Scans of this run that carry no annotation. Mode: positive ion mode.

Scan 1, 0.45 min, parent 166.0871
120.0803/100;103.0556/55;93.0713/12;121.0837/11;84.9600/10;95.0504/6;
104.0580/5

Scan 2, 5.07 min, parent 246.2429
246.2424/100;228.2348/17;106.0881/15;88.0767/14;202.2155/5

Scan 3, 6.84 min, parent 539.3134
483.2477/100;104.1079/52;184.0738/32;337.2758/18;146.9822/17;484.2518/12;
502.3263/9;473.1981/8;539.3105/6;86.0978/6;337.2049/5;509.7846/4;
510.2818/4;124.9999/3;338.2097/3;502.2582/3;503.3317/3;240.0991/3

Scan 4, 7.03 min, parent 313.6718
184.0731/100;149.0593/56;104.1074/41;216.9783/30;131.0021/27;149.0109/26;
112.9909/24;228.9804/20;105.0345/16;139.0315/15;125.0043/14;163.0198/12;
258.0382/11;167.0193/11;86.0960/10;180.9593/10;198.9689/10;134.9977/9

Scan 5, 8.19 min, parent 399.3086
399.3082/100;339.2234/12;337.2047/5;331.2183/4;357.2340/4;163.0128/3;
355.2162/2;175.0141/2;184.0744/2;231.0851/2;340.2227/2;216.9821/2

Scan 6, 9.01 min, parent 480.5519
480.5516/100;479.3195/5

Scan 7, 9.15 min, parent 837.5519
577.5198/100;578.5247/41;184.0732/15;579.5203/9;653.5507/8;782.5663/6;
265.2513/5;313.2725/4;654.5497/4;575.5027/4;239.2355/4;95.0876/3;
780.5502/3;723.4904/3;339.2880/3;109.1037/2;165.1659/2;599.5029/2

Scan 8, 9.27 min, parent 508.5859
508.5814/100;506.5618/5

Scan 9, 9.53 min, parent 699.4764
699.4781/100;600.5091/11;599.4968/11;184.0764/10;389.2542/7;339.2922/6;
447.2978/5;603.5345/5;117.0890/5

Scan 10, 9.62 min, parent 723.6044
184.0743/100;723.6036/55;551.5067/7;720.5477/5;185.0774/5;721.5458/4;
86.0974/3;552.5045/3;124.9987/2;720.4911/2

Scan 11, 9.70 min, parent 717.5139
184.0736/100;575.5015/31;577.5190/28;308.2952/19;578.5266/16;304.2635/11;
306.2803/10;576.5128/9;309.2979/7;313.2745/5;563.3754/5;175.1365/5;
263.2392/4;282.2776/4;505.3409/4;185.0793/4;239.2386/4;599.4344/4

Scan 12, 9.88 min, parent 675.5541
675.5556/100;184.0737/25;575.5092/17;397.3291/10;565.5120/7;577.5181/5;
673.5038/4;369.3108/4;419.3120/4

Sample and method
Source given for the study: food metagenome
MS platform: maXis
Extract: ethanol-water
Method: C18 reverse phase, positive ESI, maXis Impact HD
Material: food
Project: GFOP - Food - Plate1-26;28
